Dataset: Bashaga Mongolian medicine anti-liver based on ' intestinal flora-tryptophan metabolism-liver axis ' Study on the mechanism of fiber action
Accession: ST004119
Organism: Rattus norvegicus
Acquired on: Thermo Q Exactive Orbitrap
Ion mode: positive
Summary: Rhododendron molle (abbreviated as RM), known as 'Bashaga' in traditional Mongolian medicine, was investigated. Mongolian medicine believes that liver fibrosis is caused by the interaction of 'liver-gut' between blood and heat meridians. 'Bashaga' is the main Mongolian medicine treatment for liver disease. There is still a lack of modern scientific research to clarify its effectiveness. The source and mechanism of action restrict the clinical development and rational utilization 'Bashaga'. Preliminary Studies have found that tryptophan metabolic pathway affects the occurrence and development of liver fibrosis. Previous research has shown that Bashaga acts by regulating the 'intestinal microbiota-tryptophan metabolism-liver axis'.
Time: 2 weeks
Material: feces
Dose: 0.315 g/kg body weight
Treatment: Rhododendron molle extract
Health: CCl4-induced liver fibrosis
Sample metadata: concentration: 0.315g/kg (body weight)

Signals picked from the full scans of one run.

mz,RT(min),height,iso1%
201.2405,0.07,6.0e5,-
241.8838,0.11,7.5e5,-
270.3153,0.11,3.2e5,-
235.8701,0.11,2.5e5,-
441.3361,0.14,2.9e5,-
176.9593,0.21,1.3e6,-
199.9753,0.79,6.7e5,-
357.2785,0.79,3.3e5,-
140.9513,0.83,1.4e6,16
131.9299,0.83,1.0e6,-
107.9508,0.83,6.9e5,-
141.9529,0.83,4.1e5,-
159.9622,0.87,2.4e5,-
427.3569,0.94,1.3e6,34
409.3461,0.94,5.2e5,-
411.3622,0.94,3.9e5,-
265.2524,0.94,3.2e5,-
439.3570,0.94,2.5e5,-
441.3723,0.94,2.2e5,-
443.3519,0.94,2.1e5,-
145.0094,1.12,8.2e5,-
227.9442,1.12,4.1e5,-
271.9539,1.12,2.8e5,-
222.9385,1.12,2.3e5,-
248.9541,1.12,2.1e5,-
147.0306,1.15,2.3e6,9
257.9769,1.15,2.2e6,-
268.9477,1.15,2.1e6,-
402.9359,1.15,2.0e6,-
142.0350,1.15,2.0e6,-
156.0141,1.15,2.0e6,-
114.9879,1.15,1.9e6,-
288.9554,1.15,1.9e6,31
248.9004,1.15,1.9e6,-
141.0509,1.15,1.7e6,-
222.9786,1.15,1.7e6,-
287.9589,1.15,1.7e6,-
240.9527,1.15,1.6e6,-
318.9081,1.15,1.5e6,12
263.0096,1.15,1.5e6,-
258.9896,1.15,1.5e6,22
217.9509,1.15,1.4e6,-
304.9687,1.15,1.4e6,-
235.9736,1.15,1.4e6,25
124.0413,1.15,1.3e6,-
270.9451,1.15,1.2e6,-
302.9357,1.15,1.1e6,-
147.0251,1.15,1.1e6,-
330.9303,1.15,1.0e6,-
261.0053,1.15,1.0e6,-
372.9435,1.15,9.1e5,-
382.9279,1.15,8.9e5,-
245.9945,1.15,8.8e5,-
214.9123,1.15,8.6e5,-
269.9484,1.15,8.3e5,-
214.9175,1.15,8.0e5,-
129.0163,1.15,7.4e5,-
204.9282,1.15,7.4e5,-
386.8830,1.15,7.3e5,-
468.9132,1.15,7.2e5,-
348.9415,1.15,7.2e5,-
133.9990,1.15,7.2e5,-
162.9938,1.15,7.1e5,-
305.9697,1.15,7.1e5,-
183.9631,1.15,6.9e5,-
192.9863,1.15,6.8e5,-
149.9528,1.15,6.7e5,-
244.9466,1.15,6.7e5,-
204.9682,1.15,6.5e5,-
184.9598,1.15,6.5e5,-
191.9893,1.15,6.3e5,-
260.0101,1.15,6.2e5,-
253.9433,1.15,6.1e5,-
242.9504,1.15,6.1e5,-
120.9810,1.15,5.9e5,-
251.9511,1.15,5.3e5,-
134.9959,1.15,5.2e5,-
214.0045,1.15,4.8e5,-
167.0128,1.15,4.8e5,-
249.9255,1.15,4.8e5,-
124.0246,1.15,4.7e5,-
233.9406,1.15,4.7e5,-
265.0072,1.15,4.6e5,-
271.9161,1.15,4.4e5,-
385.8753,1.15,4.4e5,-
500.8639,1.15,3.9e5,-
145.0346,1.15,3.9e5,-
317.9003,1.15,3.3e5,-
133.0345,1.15,2.0e5,-
182.9622,1.19,2.5e6,-
218.9482,1.19,1.9e6,-
123.0141,1.19,1.6e6,13
401.9396,1.19,1.6e6,-
128.0234,1.19,1.5e6,-
230.8898,1.19,1.2e6,-
110.0051,1.19,1.2e6,-
258.9633,1.19,1.1e6,-
221.9307,1.19,1.0e6,10
151.0088,1.19,9.3e5,-
217.0044,1.19,9.3e5,-
